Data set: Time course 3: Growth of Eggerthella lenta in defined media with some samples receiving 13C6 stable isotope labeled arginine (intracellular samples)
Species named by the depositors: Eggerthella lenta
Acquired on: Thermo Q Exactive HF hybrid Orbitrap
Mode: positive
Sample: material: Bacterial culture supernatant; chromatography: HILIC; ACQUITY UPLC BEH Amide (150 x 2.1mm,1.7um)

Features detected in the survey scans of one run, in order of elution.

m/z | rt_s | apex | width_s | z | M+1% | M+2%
90.5071 | 134 | 4.3e4 | 11 | - | - | -
62.9294 | 134 | 4.1e4 | 3 | - | - | -
173.1284 | 134 | 3.5e4 | 7 | - | - | -
183.9852 | 135 | 1.2e5 | 9 | - | - | -
438.3795 | 135 | 5.4e4 | 6 | - | - | -
316.3213 | 135 | 1.8e5 | 4 | - | - | -
215.1047 | 135 | 1.2e5 | 9 | - | - | -
198.1955 | 135 | 8.7e4 | 12 | - | - | -
214.1296 | 135 | 8.0e4 | 7 | - | - | -
232.1134 | 135 | 6.0e4 | 6 | - | - | -
213.9762 | 135 | 4.8e4 | 5 | - | - | -
100.0394 | 135 | 3.8e4 | 11 | - | - | -
144.9758 | 136 | 2.1e5 | 29 | - | - | -
214.0532 | 136 | 7.9e4 | 7 | - | - | -
153.1388 | 136 | 5.3e4 | 37 | - | - | -
228.0083 | 136 | 5.2e4 | 16 | - | - | -
105.0700 | 136 | 5.1e4 | 16 | - | - | -
111.0554 | 136 | 4.1e4 | 46 | - | - | -
198.1339 | 136 | 3.3e4 | 6 | - | - | -
226.2168 | 136 | 2.2e5 | 336 | - | - | -
142.0039 | 136 | 1.5e5 | 5 | - | - | -
214.1189 | 136 | 8.2e4 | 8 | - | - | -
182.9980 | 136 | 7.8e4 | 19 | - | - | -
99.9692 | 136 | 7.0e4 | 5 | - | - | -
432.8231 | 136 | 5.4e4 | 27 | - | - | -
141.1024 | 136 | 5.1e4 | 13 | - | - | -
119.0715 | 136 | 4.0e4 | 13 | - | - | -
154.1226 | 136 | 3.7e4 | 4 | - | - | -
320.8843 | 136 | 3.4e4 | 7 | - | - | -
161.9735 | 137 | 3.8e4 | 6 | - | - | -
146.0966 | 137 | 3.8e4 | 23 | - | - | -
536.7269 | 137 | 3.2e4 | 7 | - | - | -
98.0137 | 138 | 4.6e4 | 23 | - | - | -
145.0974 | 138 | 4.5e4 | 9 | - | - | -
164.1071 | 138 | 3.7e4 | 10 | - | - | -
99.0136 | 138 | 7.1e4 | 6 | - | - | -
181.0151 | 138 | 4.4e4 | 24 | - | - | -
194.1593 | 138 | 4.3e4 | 5 | - | - | -
137.1076 | 138 | 4.0e4 | 4 | - | - | -
153.1024 | 138 | 2.9e4 | 7 | - | - | -
332.3162 | 139 | 2.9e5 | 5 | 1 | 17 | -
100.9321 | 139 | 2.8e5 | 57 | - | - | -
196.1806 | 139 | 2.1e5 | 29 | - | - | -
182.1906 | 139 | 1.3e5 | 19 | - | - | -
150.0586 | 139 | 7.9e4 | 28 | - | - | -
330.1969 | 139 | 6.5e4 | 5 | - | - | -
338.3422 | 139 | 5.7e4 | 39 | - | - | -
233.9150 | 139 | 4.0e4 | 6 | - | - | -
215.0349 | 139 | 3.8e4 | 10 | - | - | -
156.1386 | 139 | 3.8e4 | 5 | - | - | -
144.9968 | 139 | 3.6e4 | 7 | - | - | -
437.7967 | 139 | 3.5e4 | 3 | - | - | -
182.1539 | 139 | 3.5e4 | 8 | - | - | -
168.9198 | 139 | 3.4e4 | 8 | - | - | -
214.0674 | 139 | 2.6e5 | 7 | - | - | -
183.0005 | 139 | 5.5e4 | 4 | - | - | -
234.1153 | 139 | 5.3e4 | 21 | - | - | -
343.2122 | 139 | 5.0e4 | 5 | - | - | -
214.2051 | 139 | 5.0e4 | 5 | - | - | -
218.0912 | 139 | 4.8e4 | 14 | - | - | -
97.9652 | 139 | 4.8e4 | 5 | - | - | -
176.1438 | 139 | 4.4e4 | 16 | - | - | -
160.1334 | 139 | 4.3e4 | 10 | - | - | -
390.3581 | 141 | 8.2e4 | 3 | - | - | -
158.9981 | 141 | 4.0e4 | 20 | - | - | -
239.1495 | 142 | 4.7e4 | 4 | - | - | -
183.9847 | 143 | 1.4e5 | 8 | - | - | -
140.9667 | 143 | 6.6e4 | 11 | - | - | -
143.1181 | 143 | 3.1e4 | 8 | - | - | -
73.0891 | 143 | 3.0e4 | 5 | - | - | -
197.1677 | 144 | 1.0e5 | 16 | - | - | -
214.0501 | 144 | 4.7e4 | 3 | - | - | -
142.0039 | 145 | 1.4e5 | 6 | - | - | -
196.1835 | 145 | 8.6e4 | 16 | - | - | -
99.0135 | 145 | 7.2e4 | 7 | - | - | -
196.1512 | 145 | 6.4e4 | 8 | - | - | -
302.2694 | 145 | 4.3e4 | 13 | - | - | -
154.1227 | 145 | 4.0e4 | 5 | - | - | -
74.9377 | 145 | 3.4e4 | 5 | - | - | -
449.8146 | 145 | 4.5e4 | 24 | - | - | -
230.2478 | 145 | 4.4e4 | 3 | - | - | -
277.8605 | 145 | 3.9e4 | 5 | - | - | -
198.1346 | 146 | 4.0e4 | 8 | - | - | -
176.1439 | 146 | 4.0e4 | 8 | - | - | -
184.9895 | 146 | 8.5e4 | 4 | - | - | -
219.0483 | 146 | 5.1e4 | 11 | - | - | -
170.0965 | 147 | 1.0e5 | 290 | - | - | -
141.9279 | 147 | 8.6e4 | 49 | - | - | -
196.1548 | 147 | 7.5e4 | 4 | - | - | -
214.0586 | 147 | 7.2e4 | 13 | - | - | -
196.1191 | 147 | 7.1e4 | 53 | - | - | -
99.0555 | 147 | 4.7e4 | 30 | - | - | -
64.0160 | 147 | 3.6e4 | 4 | - | - | -
139.9926 | 147 | 3.1e4 | 7 | - | - | -
214.0319 | 147 | 3.2e5 | 40 | - | - | -
141.9535 | 147 | 1.9e5 | 8 | - | - | -
214.9721 | 147 | 1.5e5 | 7 | - | - | -
214.0637 | 147 | 1.1e5 | 7 | - | - | -
196.1875 | 147 | 6.9e4 | 30 | - | - | -
94.0653 | 147 | 6.7e4 | 6 | - | - | -
